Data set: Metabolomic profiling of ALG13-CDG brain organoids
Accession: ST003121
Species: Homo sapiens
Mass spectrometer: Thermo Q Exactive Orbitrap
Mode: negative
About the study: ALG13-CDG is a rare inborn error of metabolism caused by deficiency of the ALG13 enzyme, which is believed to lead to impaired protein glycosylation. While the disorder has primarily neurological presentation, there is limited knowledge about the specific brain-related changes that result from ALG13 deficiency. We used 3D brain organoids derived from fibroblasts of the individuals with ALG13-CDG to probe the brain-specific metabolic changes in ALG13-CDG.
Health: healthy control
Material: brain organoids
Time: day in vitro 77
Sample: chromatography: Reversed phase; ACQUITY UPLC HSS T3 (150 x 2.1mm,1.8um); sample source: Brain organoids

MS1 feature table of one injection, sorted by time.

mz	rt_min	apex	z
227.176	24.99	3.2e6	1
222.150	24.99	1.3e6	1
228.160	25.00	1.4e7	-
298.165	25.00	1.1e6	1
268.155	25.03	5.0e6	1
229.164	25.04	1.8e6	-
272.186	25.05	2.2e6	1
159.103	25.06	6.4e6	-
132.923	25.06	4.7e6	-
226.151	25.06	6.3e5	-
147.030	25.07	6.3e5	-
574.387	25.07	6.1e5	1
73.030	25.08	6.6e6	-
256.155	25.09	1.0e7	1
347.233	25.09	1.4e6	1
223.095	25.10	4.3e6	1
354.191	25.10	2.1e6	1
225.150	25.11	1.2e6	-
282.199	25.11	5.7e5	-
667.190	25.11	8.1e5	1
254.176	25.12	6.2e6	1
367.296	25.14	1.3e6	1
255.171	25.15	6.0e5	-
183.139	25.16	1.4e6	-
157.087	25.16	1.3e6	-
685.200	25.16	7.7e5	1
209.118	25.17	8.3e5	-
187.134	25.17	6.4e5	-
522.355	25.19	1.9e6	1
285.218	25.19	5.9e5	-
295.202	25.20	1.3e7	1
269.139	25.20	1.9e6	-
239.176	25.20	1.4e6	-
303.228	25.22	2.4e6	1
208.101	25.25	8.0e5	-
144.103	25.25	5.9e5	-
230.176	25.25	5.7e5	-
239.129	25.26	2.2e6	1
284.150	25.26	1.8e6	1
155.002	25.26	1.5e6	-
201.150	25.26	7.4e5	-
284.186	25.27	2.6e6	1
153.092	25.27	1.3e6	-
195.139	25.27	8.7e5	-
264.160	25.27	8.0e5	-
298.274	25.27	6.1e5	-
340.212	25.29	7.0e6	1
143.108	25.30	1.5e7	1
209.106	25.32	1.2e6	-
296.186	25.34	1.3e7	1
151.077	25.34	6.2e5	-
288.181	25.34	5.7e6	-
98.061	25.34	4.5e6	1
301.213	25.34	1.4e6	1
241.192	25.34	1.3e6	-
328.249	25.35	5.5e5	-
297.218	25.36	1.7e6	-
207.150	25.37	1.5e6	-
303.192	25.37	1.4e6	1
411.322	25.37	1.1e6	1
425.338	25.38	1.5e7	1
226.181	25.38	2.2e6	-
214.181	25.38	1.6e6	-
312.127	25.39	1.6e6	1
289.185	25.39	8.6e5	-
536.371	25.39	6.9e5	1
154.124	25.40	1.0e6	-
467.313	25.41	2.6e6	-
469.329	25.41	7.4e5	1
451.318	25.41	6.4e5	-
322.163	25.42	3.4e6	1
184.171	25.42	2.1e6	1
521.360	25.42	7.9e5	1
503.310	25.42	6.5e5	-
399.286	25.43	8.4e5	1
537.355	25.43	6.4e5	1
236.202	25.43	6.2e5	-
481.329	25.44	3.4e6	1
468.316	25.44	6.8e5	-
489.295	25.44	6.1e5	-
268.191	25.45	4.2e6	1
253.144	25.46	1.8e6	1
498.355	25.46	1.5e6	1
85.030	25.46	8.0e5	-
266.176	25.47	7.8e6	1
257.187	25.47	3.7e6	1
317.207	25.47	1.9e6	1
413.302	25.47	1.8e6	1
171.150	25.47	1.5e6	-
385.306	25.47	1.2e6	1
484.339	25.47	8.4e5	-
240.154	25.47	8.2e5	-
219.143	25.49	6.8e5	-
233.118	25.50	5.8e5	-
280.155	25.53	6.9e5	-
73.030	25.54	4.1e6	-
523.376	25.54	3.3e6	1
525.391	25.54	1.5e6	1
524.407	25.54	1.0e6	-
509.360	25.55	2.6e6	1
350.233	25.55	1.1e6	1
318.183	25.55	9.4e5	-
511.376	25.56	1.3e6	1
325.213	25.56	1.1e6	-
343.259	25.56	1.4e7	1
344.243	25.56	7.9e6	1
284.223	25.56	5.9e6	1
198.150	25.56	2.3e6	1
142.124	25.57	4.8e6	-
223.020	25.57	1.7e6	-
139.077	25.57	1.4e6	-
284.132	25.57	9.6e5	-
510.392	25.57	8.9e5	1
283.239	25.58	3.6e6	1
319.215	25.58	1.0e6	1
73.030	25.59	4.1e6	-
337.285	25.59	1.1e6	-
194.119	25.59	6.2e5	-
222.113	25.60	6.6e5	-
342.300	25.62	1.3e7	1
339.228	25.63	1.9e6	1
211.134	25.66	1.1e7	1
73.030	25.66	3.8e6	-
145.087	25.66	1.8e6	-
236.129	25.66	7.0e5	-
183.139	25.68	1.7e6	1
282.171	25.72	2.6e6	1
201.150	25.73	1.2e6	-
338.197	25.74	7.8e5	-
328.285	25.75	1.1e7	1
302.197	25.75	1.9e6	1
298.274	25.75	1.2e6	-
196.171	25.77	1.4e6	1
327.228	25.80	2.2e6	-
371.254	25.81	2.9e6	1
281.195	25.83	4.3e6	1
312.217	25.84	2.8e6	-
127.001	25.84	1.9e6	-
142.020	25.84	1.1e6	-
298.165	25.85	1.4e6	1
469.329	25.85	5.5e5	-
242.176	25.86	1.6e7	1
292.155	25.86	1.9e6	1
252.197	25.87	1.9e6	1
262.145	25.87	6.7e5	-
313.221	25.87	5.5e5	-
335.210	25.88	6.1e5	-
354.191	25.89	1.3e6	1
359.254	25.90	2.6e6	1
251.213	25.90	2.4e6	-
102.056	25.91	3.1e6	-
308.186	25.91	1.3e6	1
171.122	25.91	9.4e5	-
526.387	25.91	6.1e5	1
445.187	25.92	8.4e5	-
325.201	25.93	1.4e6	1
223.028	25.93	5.8e5	-
264.197	25.94	3.6e6	1
239.060	25.94	2.1e6	-
357.238	25.94	1.6e6	-
252.160	25.94	1.2e6	1
310.202	25.95	1.2e7	1
329.244	25.95	3.5e6	1
267.207	25.95	7.9e5	-
327.265	25.96	7.7e5	-
228.160	25.98	6.9e6	1
192.139	25.98	4.7e6	1
415.317	25.98	7.4e5	-
240.197	25.98	5.9e5	-
293.223	25.99	6.0e5	-
73.030	26.01	3.2e6	-
181.123	26.02	9.9e5	-
281.223	26.03	4.4e6	1
316.212	26.03	1.5e6	1
335.233	26.03	1.2e6	1
334.249	26.04	7.5e6	1
208.134	26.04	6.6e6	-
292.191	26.04	3.3e6	1
155.071	26.04	1.3e6	-
561.403	26.04	8.1e5	1
384.238	26.04	7.0e5	-
299.186	26.04	1.2e6	1
401.338	26.04	1.1e6	1
269.139	26.05	7.7e5	-
366.301	26.05	5.5e5	-
209.138	26.06	8.6e5	-
243.160	26.08	8.2e5	-
354.228	26.12	7.0e6	1
283.103	26.13	2.7e6	-
322.202	26.13	9.7e5	-
372.202	26.13	6.8e5	-
186.150	26.15	6.7e5	-
328.212	26.16	4.6e6	-
250.181	26.16	1.2e6	-
241.156	26.16	1.1e6	-
187.134	26.16	9.2e5	-
368.316	26.17	7.9e5	-
393.348	26.18	7.4e5	1
223.083	26.18	6.6e5	-
365.244	26.20	2.7e6	1
